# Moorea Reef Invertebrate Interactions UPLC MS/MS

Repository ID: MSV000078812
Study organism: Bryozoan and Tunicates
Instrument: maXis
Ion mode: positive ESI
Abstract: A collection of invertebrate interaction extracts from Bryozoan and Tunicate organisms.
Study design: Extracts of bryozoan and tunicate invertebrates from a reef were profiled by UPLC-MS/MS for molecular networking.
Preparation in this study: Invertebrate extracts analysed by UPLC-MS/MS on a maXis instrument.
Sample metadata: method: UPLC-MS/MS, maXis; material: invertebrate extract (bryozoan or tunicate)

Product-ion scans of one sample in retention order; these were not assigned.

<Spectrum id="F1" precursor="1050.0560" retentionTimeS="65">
<masses>56.0743 127.0675 129.0517 130.0510 130.1576 658.8226 828.6990 849.1381 943.9496 944.0165</masses>
<heights>8 10 100 9 10 7 7 11 9 10</heights>
</Spectrum>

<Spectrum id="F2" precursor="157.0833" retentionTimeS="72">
<masses>88.9485 97.9568 106.9616 115.9674 115.9995 116.9302 124.9772 133.9784 134.9432 142.9845</masses>
<heights>37 35 89 28 26 100 38 53 55 27</heights>
</Spectrum>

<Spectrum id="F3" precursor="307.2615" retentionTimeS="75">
<masses>116.9312 152.9609 198.9356 233.1584 234.9471 235.9487 248.9486 260.9684 264.8804 269.9183</masses>
<heights>59 56 50 56 100 53 50 52 68 49</heights>
</Spectrum>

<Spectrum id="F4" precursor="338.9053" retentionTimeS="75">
<masses>121.1036 125.0955 126.0025 254.8833 260.9137 290.8974 305.8481 308.9118 319.3723 323.8559</masses>
<heights>47 47 51 46 46 100 44 65 44 48</heights>
</Spectrum>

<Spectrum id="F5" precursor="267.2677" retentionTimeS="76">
<masses>46.9462 92.8605 98.9834 115.0269 128.9645 147.9863 202.8835 216.9398 228.9982 246.9285</masses>
<heights>57 57 97 58 55 59 55 100 54 55</heights>
</Spectrum>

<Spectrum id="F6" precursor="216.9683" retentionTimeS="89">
<masses>97.9007 109.1108 131.0017 131.0147 138.9562 149.0102 173.0634 179.9626 187.9335 209.9499</masses>
<heights>56 51 100 52 57 88 71 52 63 64</heights>
</Spectrum>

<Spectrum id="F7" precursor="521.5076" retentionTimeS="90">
<masses>398.3734 442.9996 446.3465 451.4840 451.9925 452.5069 480.4716 498.5158 498.9905 507.4934</masses>
<heights>47 53 47 58 49 47 48 49 100 91</heights>
</Spectrum>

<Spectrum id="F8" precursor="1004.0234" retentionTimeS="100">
<masses>492.8436 727.2426 784.1674 835.6592 899.9946 931.0289 943.9875 944.1227 944.9724 945.9814</masses>
<heights>39 15 35 21 13 14 100 35 31 15</heights>
</Spectrum>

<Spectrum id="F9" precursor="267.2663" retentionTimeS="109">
<masses>93.0678 134.9413 149.0119 149.9091 209.9477 212.9149 216.9373 218.9855 229.0890 234.9471</masses>
<heights>52 47 100 53 58 44 53 50 45 93</heights>
</Spectrum>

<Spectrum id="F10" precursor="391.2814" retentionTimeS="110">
<masses>89.0951 101.9487 149.0252 150.0211 316.8931 321.9016 322.0943 329.1739 329.9013 361.8751</masses>
<heights>34 36 100 34 47 37 39 35 41 45</heights>
</Spectrum>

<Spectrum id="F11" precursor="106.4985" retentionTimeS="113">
<masses>46.2728</masses>
<heights>100</heights>
</Spectrum>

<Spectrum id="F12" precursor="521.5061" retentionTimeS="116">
<masses>304.9414 348.3972 424.4776 446.3101 451.4937 458.9494 498.4881 507.4828 507.5186 508.0072</masses>
<heights>57 59 53 51 100 48 91 57 56 48</heights>
</Spectrum>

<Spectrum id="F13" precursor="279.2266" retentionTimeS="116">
<masses>131.0037 134.9418 149.0118 152.9563 162.9387 201.9230 228.9157 235.9521 248.9351 252.9663</masses>
<heights>44 89 44 100 55 55 47 51 46 48</heights>
</Spectrum>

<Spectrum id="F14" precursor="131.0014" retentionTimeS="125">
<masses>105.0505 116.9304</masses>
<heights>42 100</heights>
</Spectrum>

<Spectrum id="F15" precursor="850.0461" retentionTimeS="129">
<masses>135.0059 292.1238 377.1601 460.8132 640.7845 656.0238 701.6567 754.8774 808.0085 808.9988</masses>
<heights>35 26 23 25 35 27 20 26 100 24</heights>
</Spectrum>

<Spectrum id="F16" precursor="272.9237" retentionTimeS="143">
<masses>93.0755 158.9268 174.9819 183.1334 183.9283 198.9259 201.0438 216.9388 221.9268 260.9155</masses>
<heights>51 100 54 53 65 64 55 56 69 62</heights>
</Spectrum>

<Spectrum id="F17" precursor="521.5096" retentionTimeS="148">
<masses>249.0430 311.1410 386.3935 402.9048 424.8626 427.9471 432.8284 480.4839 498.4904 507.4995</masses>
<heights>39 47 38 39 38 40 40 100 61 41</heights>
</Spectrum>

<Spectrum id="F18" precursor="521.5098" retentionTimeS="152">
<masses>377.4673 395.4777 406.4859 413.2629 424.4756 438.8659 442.4803 449.3403 498.4928 507.5031</masses>
<heights>28 24 26 28 40 27 41 32 100 24</heights>
</Spectrum>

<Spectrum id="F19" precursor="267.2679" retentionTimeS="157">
<masses>98.9842 107.0536 127.0676 130.9985 136.9237 161.8891 174.9817 182.9530 220.9469 234.9478</masses>
<heights>41 47 45 86 46 39 50 53 36 100</heights>
</Spectrum>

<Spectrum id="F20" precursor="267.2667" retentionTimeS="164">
<masses>134.9402 180.9219 185.8969 185.9457 194.9092 198.9339 209.9530 211.1536 230.9255 248.9642</masses>
<heights>100 46 49 56 64 52 42 59 74 63</heights>
</Spectrum>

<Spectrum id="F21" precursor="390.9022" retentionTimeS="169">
<masses>123.1146 149.0239 167.9525 276.9134 312.8620 334.8358 336.8879 352.3690 357.8373 362.0561</masses>
<heights>33 100 41 32 46 48 34 32 32 37</heights>
</Spectrum>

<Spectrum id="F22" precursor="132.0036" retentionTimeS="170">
<masses>88.9523 112.9861</masses>
<heights>100 40</heights>
</Spectrum>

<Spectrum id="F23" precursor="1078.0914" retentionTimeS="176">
<masses>157.0832 158.0851 719.1387 838.8181 847.7070 883.5948 900.0358 917.1100 922.0377 934.0468</masses>
<heights>100 21 16 13 17 15 17 23 16 28</heights>
</Spectrum>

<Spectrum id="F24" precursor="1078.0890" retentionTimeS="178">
<masses>150.1134 157.0843 158.0877 777.9911 786.3516 790.7696 870.5652 886.6363 926.8271 1010.5261</masses>
<heights>17 100 16 19 16 16 20 28 21 26</heights>
</Spectrum>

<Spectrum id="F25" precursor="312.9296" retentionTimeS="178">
<masses>177.0053 231.8937 250.9330 276.9000 280.8860 294.9141 295.1908 296.9299 309.3538 312.9272</masses>
<heights>36 36 35 51 41 100 36 41 35 64</heights>
</Spectrum>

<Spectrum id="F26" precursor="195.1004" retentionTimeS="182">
<masses>72.0749 134.9423 138.9621 141.9471 156.9046 156.9635 174.9702 174.9925 177.9990 180.0909</masses>
<heights>20 30 38 18 20 68 100 20 17 24</heights>
</Spectrum>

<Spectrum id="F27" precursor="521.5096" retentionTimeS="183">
<masses>369.3707 395.4773 395.9918 414.8694 424.4825 451.4877 451.5266 498.4854 507.4955 516.4875</masses>
<heights>40 31 31 31 44 54 33 86 100 59</heights>
</Spectrum>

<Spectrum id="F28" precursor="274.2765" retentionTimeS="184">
<masses>140.9157 162.9334 170.9586 180.9488 182.9314 198.9284 216.9394 221.8998 234.9557 236.9520</masses>
<heights>50 79 79 84 48 58 53 49 100 50</heights>
</Spectrum>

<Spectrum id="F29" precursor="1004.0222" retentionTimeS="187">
<masses>335.9033 366.1972 539.5207 686.8098 728.7561 852.6140 914.6250 943.9902 944.9787 945.0550</masses>
<heights>39 36 35 28 30 32 32 100 31 43</heights>
</Spectrum>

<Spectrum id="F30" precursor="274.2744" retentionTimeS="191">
<masses>95.0893 158.9265 179.9201 194.9426 198.9289 216.9442 223.9487 230.9268 234.9468 252.9607</masses>
<heights>49 48 51 47 100 46 48 62 69 86</heights>
</Spectrum>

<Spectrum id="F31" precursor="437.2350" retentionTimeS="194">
<masses>244.9913 300.9561 308.7592 329.9005 353.4000 365.3864 369.8864 378.8606 397.1716 437.2342</masses>
<heights>10 8 8 10 10 8 8 8 8 100</heights>
</Spectrum>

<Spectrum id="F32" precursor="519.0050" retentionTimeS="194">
<masses>323.8951 386.9325 395.4846 442.4851 451.4866 451.9995 480.4773 498.3689 507.5009 508.0238</masses>
<heights>46 54 60 100 80 52 63 46 43 45</heights>
</Spectrum>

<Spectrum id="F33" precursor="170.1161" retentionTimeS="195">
<masses>104.9565 116.9313 117.9290 125.9689 133.9780 134.9422 136.9887 142.9860 160.9892 163.9630</masses>
<heights>51 100 37 39 40 79 35 67 31 45</heights>
</Spectrum>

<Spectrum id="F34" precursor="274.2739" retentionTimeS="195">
<masses>130.0418 135.0749 163.0220 180.9485 198.9282 211.9345 213.0043 216.0836 216.9361 234.9526</masses>
<heights>61 43 44 48 61 43 43 46 41 100</heights>
</Spectrum>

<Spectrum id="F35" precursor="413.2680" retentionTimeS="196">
<masses>241.9343 261.1287 297.0764 298.8617 310.9192 312.8681 343.2622 350.8730 352.8781 370.8855</masses>
<heights>55 55 56 69 53 62 55 58 74 100</heights>
</Spectrum>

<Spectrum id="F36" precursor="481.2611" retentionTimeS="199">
<masses>210.0710 240.0232 309.9662 329.8861 339.2868 387.2367 391.2678 395.8528 443.9045 481.2597</masses>
<heights>8 11 8 9 10 8 9 10 8 100</heights>
</Spectrum>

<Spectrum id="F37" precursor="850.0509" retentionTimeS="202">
<masses>115.0332 175.0339 592.3574 712.1781 742.6785 744.6202 807.9968 808.0682 809.0081 845.9521</masses>
<heights>42 41 47 36 38 52 100 33 88 33</heights>
</Spectrum>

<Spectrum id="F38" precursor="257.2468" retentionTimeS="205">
<masses>140.0741 161.0599 166.9589 170.9688 183.9124 198.9148 198.9338 200.9221 213.0188 216.9265</masses>
<heights>42 44 42 46 84 100 46 50 42 85</heights>
</Spectrum>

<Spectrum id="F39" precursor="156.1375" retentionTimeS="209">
<masses>88.9497 97.9579 106.9635 116.9380 118.9290 124.9770 125.9712 133.9808 142.9863 152.9535</masses>
<heights>53 51 95 41 42 46 52 61 90 100</heights>
</Spectrum>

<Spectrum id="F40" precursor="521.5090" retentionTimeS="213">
<masses>175.2209 390.3988 395.4817 442.4799 451.4866 480.4612 498.4892 499.4885 507.5016 507.6608</masses>
<heights>30 37 54 60 50 29 42 42 100 32</heights>
</Spectrum>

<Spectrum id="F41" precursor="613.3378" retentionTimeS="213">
<masses>177.1084 327.6826 331.2096 377.2094 427.9957 462.8682 463.5617 484.8351 489.9727 613.3363</masses>
<heights>40 38 54 44 43 49 70 44 52 100</heights>
</Spectrum>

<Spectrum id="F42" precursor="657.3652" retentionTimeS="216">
<masses>135.0058 141.1001 302.9987 425.8546 487.0982 531.7549 550.3012 583.3121 615.9051 657.3646</masses>
<heights>37 28 28 28 27 32 32 30 26 100</heights>
</Spectrum>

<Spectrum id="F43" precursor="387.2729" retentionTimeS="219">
<masses>72.9573 178.1205 204.1632 205.1298 206.1347 268.9910 271.9185 288.8790 320.8918 368.8582</masses>
<heights>4 35 4 100 16 4 4 4 5 5</heights>
</Spectrum>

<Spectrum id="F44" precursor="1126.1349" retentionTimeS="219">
<masses>205.1292 206.1390 208.1297 209.0719 209.1007 224.1451 868.3423 943.9846 944.9653 1024.7256</masses>
<heights>100 11 9 9 9 11 9 10 10 6</heights>
</Spectrum>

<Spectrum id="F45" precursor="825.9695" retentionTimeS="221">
<masses>274.0380 424.6897 560.4202 601.8254 606.7882 646.7178 683.2534 708.7434 720.7661 740.7616</masses>
<heights>59 69 69 64 64 57 100 72 70 70</heights>
</Spectrum>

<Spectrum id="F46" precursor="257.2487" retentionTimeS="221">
<masses>129.9828 131.0007 149.0454 160.1119 172.9718 201.9269 216.9303 230.9343 234.9341 252.9599</masses>
<heights>56 100 49 51 50 57 55 50 76 53</heights>
</Spectrum>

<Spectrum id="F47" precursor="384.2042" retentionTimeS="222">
<masses>144.0781 240.9299 250.9403 262.1229 263.9325 302.9502 337.1067 367.7740 381.6881 384.2007</masses>
<heights>32 24 27 28 25 27 30 26 31 100</heights>
</Spectrum>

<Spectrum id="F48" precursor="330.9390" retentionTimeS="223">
<masses>134.9478 169.9845 248.9390 250.9105 257.9726 267.1575 282.8929 284.8835 288.9093 305.8931</masses>
<heights>78 68 64 75 67 74 100 84 70 78</heights>
</Spectrum>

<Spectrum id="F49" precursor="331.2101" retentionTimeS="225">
<masses>102.0931 158.9366 187.9227 207.9347 241.8882 243.9279 273.9098 285.9859 295.1874 331.2081</masses>
<heights>31 25 23 21 23 20 26 25 24 100</heights>
</Spectrum>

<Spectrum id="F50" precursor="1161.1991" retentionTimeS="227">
<masses>222.9972 240.1906 241.0783 241.1908 291.1959 321.1270 330.1644 538.4949 624.4500 930.9855</masses>
<heights>16 100 18 31 17 19 17 15 18 16</heights>
</Spectrum>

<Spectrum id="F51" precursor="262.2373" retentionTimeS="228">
<masses>102.0935 130.9985 131.0873 200.1973 201.1995 202.9203 234.9541 244.2363 254.9563 262.2372</masses>
<heights>36 18 18 100 50 34 24 18 18 19</heights>
</Spectrum>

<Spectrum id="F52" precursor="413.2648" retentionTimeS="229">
<masses>82.9910 119.0845 123.1168 314.8281 318.8499 335.3162 359.2458 368.8888 375.3537 388.8717</masses>
<heights>42 100 46 56 42 45 62 44 51 44</heights>
</Spectrum>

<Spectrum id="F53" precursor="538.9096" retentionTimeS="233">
<masses>86.9360 337.2272 344.0145 381.4083 395.4854 424.9806 442.4865 472.8099 479.5023 537.3256</masses>
<heights>32 33 36 32 100 33 31 33 37 36</heights>
</Spectrum>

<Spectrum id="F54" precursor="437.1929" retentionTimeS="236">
<masses>221.0856 253.0987 313.1928 323.8917 324.9019 350.8846 365.8734 376.8775 421.2130 433.0844</masses>
<heights>98 92 94 98 88 85 87 100 90 90</heights>
</Spectrum>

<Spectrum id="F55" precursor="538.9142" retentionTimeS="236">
<masses>95.0098 133.0370 258.2380 304.3403 353.0040 442.4793 451.4665 452.0167 460.4795 493.3909</masses>
<heights>83 85 75 75 91 80 92 100 92 100</heights>
</Spectrum>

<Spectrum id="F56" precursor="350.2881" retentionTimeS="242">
<masses>133.1057 146.1174 156.1730 190.1494 195.9353 198.9761 244.2245 251.9515 261.9236 288.2523</masses>
<heights>28 34 51 25 26 27 100 31 29 52</heights>
</Spectrum>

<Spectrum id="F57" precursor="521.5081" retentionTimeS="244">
<masses>133.0921 350.9062 395.4797 404.4869 408.8136 442.4844 489.9862 498.4881 507.4976 509.4957</masses>
<heights>33 33 34 32 36 69 38 100 50 50</heights>
</Spectrum>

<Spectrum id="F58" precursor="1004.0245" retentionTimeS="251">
<masses>246.2413 443.2217 720.6912 755.1818 775.6901 784.6622 838.7370 877.8099 942.8935 943.9889</masses>
<heights>49 31 31 32 31 36 34 39 34 100</heights>
</Spectrum>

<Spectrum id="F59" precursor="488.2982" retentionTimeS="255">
<masses>203.0365 218.0206 280.9160 322.3685 336.8660 369.8751 373.9601 380.0736 413.2534 488.2950</masses>
<heights>22 22 24 21 21 24 26 21 34 100</heights>
</Spectrum>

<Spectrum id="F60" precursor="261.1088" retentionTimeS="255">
<masses>96.0947 124.9709 130.9985 133.9780 166.9590 216.9442 236.9444 237.9233 244.9353 248.9405</masses>
<heights>51 52 100 58 55 57 60 53 68 57</heights>
</Spectrum>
